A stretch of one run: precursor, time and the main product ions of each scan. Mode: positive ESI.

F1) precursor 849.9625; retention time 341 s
strong (>30%): 186.076 204.088 274.094 282.280 366.140 572.520 666.634
medium (5-30%): 126.057 138.053 144.064 167.034 197.048 292.106 300.283 512.197 554.509 555.520 667.636

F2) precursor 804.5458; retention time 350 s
strong (>30%): 146.982 184.073
medium (5-30%): 126.024 126.056 173.136 185.076 186.074 199.025 355.267 480.288 554.508 621.484 622.468 623.492 743.459 745.457 746.473 804.534

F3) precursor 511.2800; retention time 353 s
strong (>30%): 142.938
medium (5-30%): 126.057 143.123 144.935 160.921 160.953 163.147 168.106 184.072 184.887 265.126 336.354 509.351 509.591

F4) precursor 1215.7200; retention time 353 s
strong (>30%): 186.076 204.087 366.139
medium (5-30%): 138.055 144.063 168.068 205.089 367.142 368.145 490.458 508.463 832.569
weak (<5%): 264.253 366.014

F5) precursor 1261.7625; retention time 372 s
strong (>30%): 186.077 204.087 366.139
medium (5-30%): 144.066 205.090 367.143 572.522
weak (<5%): 126.055 138.055

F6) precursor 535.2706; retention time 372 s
strong (>30%): 535.271
medium (5-30%): 93.074 264.262 425.228 434.244 447.225 449.231 463.285 476.257 507.268
weak (<5%): 189.166 231.000 237.239 250.260 254.243 270.234 282.279 474.240

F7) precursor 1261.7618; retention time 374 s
strong (>30%): 186.077 204.087 366.139
medium (5-30%): 138.055 144.066 205.090 367.143 572.523
weak (<5%): 126.054

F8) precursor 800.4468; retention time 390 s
strong (>30%): 184.073 372.083
medium (5-30%): 146.962 146.982 185.079 264.269 373.086 374.077 597.488 745.474 800.450
weak (<5%): 297.047 354.064 620.493 621.480

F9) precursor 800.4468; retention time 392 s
strong (>30%): 184.074
medium (5-30%): 86.095 116.070 146.981 185.076 220.115 264.261 372.086 402.224 536.337 603.593 619.504 620.595 621.421 621.483 745.479 797.550 798.566

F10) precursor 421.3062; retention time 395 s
strong (>30%): 421.308
medium (5-30%): 154.978 297.122 419.261

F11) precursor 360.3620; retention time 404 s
strong (>30%): 91.053 268.300 360.360
medium (5-30%): 92.057 243.048 268.205 268.245 269.302
weak (<5%): 133.083 183.078 209.985 268.045

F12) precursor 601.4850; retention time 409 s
strong (>30%): 197.011 213.006 229.001 231.017 232.996 247.012 601.481
medium (5-30%): 180.980 194.998 198.991 210.991 214.988 217.002 233.996 248.012 248.995 267.088 281.107

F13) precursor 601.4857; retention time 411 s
strong (>30%): 213.007 229.001 232.996 247.011 601.486
medium (5-30%): 179.002 194.995 196.975 197.012 198.989 214.986 217.002 231.014 233.996 248.012 248.994 267.088 281.106

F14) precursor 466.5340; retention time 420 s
strong (>30%): 466.533
medium (5-30%): 102.091 113.001 178.122 196.968 242.289 265.171 311.298 312.270 368.356 369.355
weak (<5%): 312.294 328.314

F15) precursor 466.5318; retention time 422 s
strong (>30%): 466.534
medium (5-30%): 111.083 125.058 126.091 128.073 139.074 151.120 165.096 167.180 242.284 260.214 274.256 311.294 335.165 368.352 373.917 446.381 450.228

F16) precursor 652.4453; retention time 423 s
strong (>30%): 218.154 435.301
medium (5-30%): 184.073 219.158 436.303
weak (<5%): 220.158 435.210

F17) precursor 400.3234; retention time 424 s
strong (>30%): 268.297
medium (5-30%): 96.079 109.104 115.025 129.057 145.108 147.107 233.077 243.209 269.297 296.332 301.280 320.323 322.345 325.361 354.315 355.315 400.318

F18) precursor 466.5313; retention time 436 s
strong (>30%): 466.534
medium (5-30%): 85.104 121.103 178.154 182.156 184.171 242.281 243.287 311.285 368.345

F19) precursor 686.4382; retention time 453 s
strong (>30%): 686.437
medium (5-30%): 372.255 471.300
weak (<5%): 156.036 158.085 181.154 215.068 309.279 379.317 417.246 451.369 497.273 500.233 553.322 610.409 614.326 621.425 684.467

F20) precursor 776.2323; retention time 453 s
strong (>30%): 223.063 299.062 355.070 359.028 371.099
medium (5-30%): 167.057 225.044 281.050 285.010 297.078 300.060 341.015 356.069 357.065 372.100 373.085 429.086 430.090

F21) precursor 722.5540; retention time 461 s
strong (>30%): 722.551
medium (5-30%): 91.043 133.088 147.115 184.075 234.181 719.472
weak (<5%): 89.060 150.138 159.116 233.185 245.098 283.172 283.267 315.166 543.435 558.537 560.497

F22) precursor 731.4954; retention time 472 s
strong (>30%): 184.073 713.486 714.492
medium (5-30%): 98.986 146.982 149.097 161.137 185.073 264.269 287.141 300.106 402.264 447.195 449.201 713.387 715.498 728.489 731.497

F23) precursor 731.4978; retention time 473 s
strong (>30%): 184.073
medium (5-30%): 146.981 175.108 177.113 185.076 235.107 261.184 265.103 266.168 415.263 513.353 594.503 595.502 596.505 713.492 714.494 715.491 729.514

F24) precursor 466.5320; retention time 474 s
strong (>30%): 466.534
medium (5-30%): 101.061 128.064 163.140 164.080 185.083 242.232 242.282 243.282 327.239 347.088 368.337 464.254

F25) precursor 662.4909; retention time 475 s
strong (>30%): 594.506
medium (5-30%): 95.078 119.084 121.103 136.112 148.122 189.171 195.003 207.175 260.272 274.190 311.293 465.289 473.876 595.512 596.508 607.401 616.501

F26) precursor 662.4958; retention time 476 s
strong (>30%): 594.504 595.511
medium (5-30%): 157.095 184.071 191.138 216.142 236.245 283.262 372.229 445.286 551.316 594.430 594.611 595.436 596.517 614.405 659.561 660.478

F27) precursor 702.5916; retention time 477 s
strong (>30%): 184.073
medium (5-30%): 266.285 284.297 285.303 302.306 522.526 523.524 541.544
weak (<5%): 165.103 256.262

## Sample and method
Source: Mus musculus
MS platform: impact
Study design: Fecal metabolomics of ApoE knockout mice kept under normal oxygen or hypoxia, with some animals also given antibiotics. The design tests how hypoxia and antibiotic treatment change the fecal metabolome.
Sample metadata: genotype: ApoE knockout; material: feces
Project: ApoE-Knockout Mice Hypoxia Antibiotics
